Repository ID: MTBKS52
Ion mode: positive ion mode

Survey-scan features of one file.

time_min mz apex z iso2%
0.07 128.956 5.1e1 - -
0.55 113.968 5.2e1 - -
0.64 113.966 5.2e1 - -
0.70 200.977 2.7e2 - -
0.70 112.009 2.4e2 1 -
0.70 640.888 2.0e2 - -
0.70 638.890 1.8e2 - -
0.70 639.889 1.6e2 - -
0.70 225.993 1.5e2 1 -
0.70 382.934 1.4e2 - -
0.70 413.884 1.3e2 - -
0.70 114.989 1.3e2 - -
0.70 128.021 1.2e2 - -
0.70 384.930 1.2e2 - -
0.70 671.843 1.1e2 - -
0.70 151.039 1.1e2 - -
0.70 642.885 9.9e1 - -
0.70 670.845 8.9e1 - -
0.70 672.838 8.5e1 - -
0.70 410.927 6.6e1 - -
0.70 444.836 6.6e1 - -
0.70 270.955 5.7e1 - -
0.71 223.991 4.2e2 - -
0.71 182.965 3.3e2 - -
0.71 111.012 2.5e2 - -
0.71 140.965 2.1e2 - -
0.71 254.947 1.9e2 - -
0.71 213.920 1.8e2 - -
0.71 224.995 1.4e2 - -
0.71 641.890 1.4e2 - -
0.71 184.966 1.3e2 - -
0.71 183.968 1.1e2 - -
0.71 669.845 9.7e1 - -
0.71 202.978 9.5e1 - -
0.71 414.892 9.0e1 - -
0.71 299.903 8.4e1 - -
0.71 383.936 8.1e1 - -
0.71 231.930 8.1e1 - -
0.71 412.927 5.0e1 - -
0.72 110.003 7.7e2 - -
0.72 268.952 9.7e1 - -
0.72 255.947 7.3e1 - -
0.72 112.972 7.1e1 - -
0.72 415.877 7.1e1 - -
0.73 114.991 1.3e2 - -
0.73 214.921 6.4e1 - -
0.73 100.027 5.0e1 - -
0.75 320.871 4.5e2 - -
0.77 510.789 1.3e2 - -
0.77 678.716 7.9e1 - -
0.77 1014.572 7.1e1 - -
0.77 930.598 6.4e1 - -
0.78 694.686 1.8e2 - -
0.78 862.611 1.3e2 - -
0.78 1032.531 1.2e2 - -
0.78 864.617 1.0e2 - -
0.78 762.673 8.2e1 - -
0.78 1284.420 7.4e1 1 -
0.78 1050.520 6.6e1 - -
0.78 594.749 6.5e1 - -
0.78 1536.311 5.9e1 - -
0.78 512.788 5.6e1 - -
0.78 1282.431 5.5e1 - -
0.78 360.839 5.4e1 - -
0.78 989.561 5.2e1 - -
0.78 1184.484 5.1e1 - -
0.79 290.848 2.9e3 - -
0.79 542.733 1.4e3 1 -
0.79 122.924 9.9e2 - -
0.79 458.772 9.7e2 - -
0.79 526.760 5.1e2 - -
0.79 460.772 4.8e2 - -
0.79 442.800 3.7e2 - -
0.79 528.761 2.3e2 - -
0.79 124.928 2.1e2 - -
0.79 710.666 1.8e2 - -
0.79 610.723 1.6e2 - -
0.79 358.838 1.5e2 - -
0.79 878.579 1.5e2 - -
0.79 946.573 1.4e2 - -
0.79 948.567 1.3e2 - -
0.79 796.620 1.3e2 - -
0.79 190.918 1.3e2 - -
0.79 880.584 1.3e2 - -
0.79 780.650 1.2e2 - -
0.79 962.547 1.2e2 - -
0.79 696.685 1.1e2 - -
0.79 276.876 1.1e2 - -
0.79 1132.470 1.0e2 - -
0.79 1114.494 9.3e1 - -
0.79 462.772 9.2e1 - -
0.79 612.724 8.9e1 - -
0.79 1124.484 6.7e1 - -
0.79 1073.513 6.5e1 - -
0.79 1074.501 6.4e1 - -
0.79 1166.468 6.3e1 - -
0.79 950.568 6.1e1 - -
0.79 1047.513 6.0e1 - -
0.79 1214.446 5.9e1 - -
0.79 1126.478 5.5e1 - -
